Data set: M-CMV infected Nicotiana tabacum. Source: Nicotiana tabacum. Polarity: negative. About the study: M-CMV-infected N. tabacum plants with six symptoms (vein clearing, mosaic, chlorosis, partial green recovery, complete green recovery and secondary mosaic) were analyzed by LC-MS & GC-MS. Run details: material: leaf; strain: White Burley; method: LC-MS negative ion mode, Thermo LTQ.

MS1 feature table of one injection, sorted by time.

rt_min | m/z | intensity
1.95 | 258.1 | 2.3e3
1.95 | 224.1 | 1.9e3
1.95 | 245.1 | 1.7e3
1.95 | 275.1 | 1.5e3
1.95 | 635.5 | 1.4e3
1.95 | 532.4 | 1.3e3
1.95 | 721.3 | 1.1e3
1.95 | 325.3 | 1.1e3
1.95 | 238.0 | 1.0e3
1.96 | 176.1 | 3.5e3
1.96 | 551.2 | 2.7e3
1.96 | 237.1 | 1.8e3
1.96 | 208.0 | 1.6e3
1.96 | 210.0 | 1.4e3
1.96 | 343.2 | 2.3e3
1.96 | 421.0 | 1.5e3
1.96 | 326.1 | 1.0e3
1.97 | 437.2 | 1.5e3
1.97 | 457.3 | 1.2e3
1.98 | 257.1 | 2.3e3
1.98 | 419.1 | 1.3e3
1.98 | 335.2 | 1.3e3
1.99 | 307.1 | 4.4e3
1.99 | 266.1 | 3.6e3
1.99 | 265.2 | 2.4e3
1.99 | 331.2 | 1.9e3
1.99 | 160.3 | 1.8e3
1.99 | 178.2 | 1.7e3
1.99 | 267.1 | 1.2e3
2.00 | 327.1 | 7.0e3
2.00 | 318.8 | 1.4e3
2.00 | 504.3 | 2.3e3
2.00 | 768.3 | 9.8e2
2.01 | 739.2 | 5.6e3
2.01 | 431.2 | 4.5e3
2.01 | 278.2 | 2.4e3
2.01 | 399.2 | 1.8e3
2.01 | 769.4 | 1.6e3
2.01 | 635.4 | 1.5e3
2.02 | 481.3 | 3.6e3
2.02 | 499.3 | 2.7e3
2.02 | 305.1 | 9.8e2
2.03 | 241.1 | 7.9e3
2.03 | 243.1 | 5.5e3
2.03 | 359.2 | 1.8e3
2.04 | 345.2 | 2.9e3
2.04 | 387.2 | 2.5e3
2.04 | 436.3 | 2.2e3
2.04 | 295.1 | 1.8e3
2.04 | 275.2 | 1.4e3
2.04 | 403.3 | 1.3e3
2.04 | 400.4 | 1.2e3
2.04 | 111.2 | 2.9e3
2.04 | 251.1 | 2.1e3
2.05 | 286.2 | 1.3e3
2.05 | 371.3 | 1.1e3
2.05 | 372.3 | 1.0e3
2.06 | 252.1 | 1.7e3
2.06 | 489.3 | 1.1e3
2.06 | 319.2 | 1.0e3
2.07 | 504.3 | 2.6e3
2.07 | 382.2 | 2.0e3
2.07 | 288.2 | 1.7e3
2.07 | 229.1 | 1.7e3
2.07 | 247.1 | 1.6e3
2.07 | 297.2 | 1.5e3
2.07 | 292.2 | 9.9e2
2.08 | 284.2 | 4.3e3
2.08 | 96.3 | 2.9e3
2.08 | 563.3 | 2.1e3
2.08 | 282.1 | 9.9e2
2.08 | 234.1 | 9.8e2
2.09 | 449.2 | 6.2e3
2.09 | 353.1 | 4.7e3
2.09 | 224.1 | 2.7e3
2.09 | 318.5 | 1.6e3
2.09 | 411.2 | 1.8e3
2.09 | 624.3 | 1.2e3
2.09 | 302.2 | 1.1e3
2.10 | 160.2 | 1.3e3
2.10 | 305.2 | 1.2e3
2.10 | 352.3 | 1.1e3
2.11 | 132.1 | 5.3e3
2.12 | 387.2 | 5.7e3
2.12 | 339.2 | 4.5e3
2.12 | 289.1 | 2.6e3
2.12 | 236.5 | 1.9e3
2.12 | 402.1 | 1.2e3
2.12 | 206.3 | 1.0e3
2.12 | 544.1 | 1.0e3
2.13 | 337.2 | 4.7e3
2.13 | 182.0 | 3.1e3
2.13 | 563.3 | 2.4e3
2.13 | 592.3 | 1.3e3
2.13 | 593.3 | 1.1e3
2.14 | 154.1 | 2.1e3
2.14 | 595.2 | 1.7e3
2.15 | 349.2 | 7.2e3
2.15 | 231.1 | 2.1e3
2.15 | 491.2 | 1.4e3
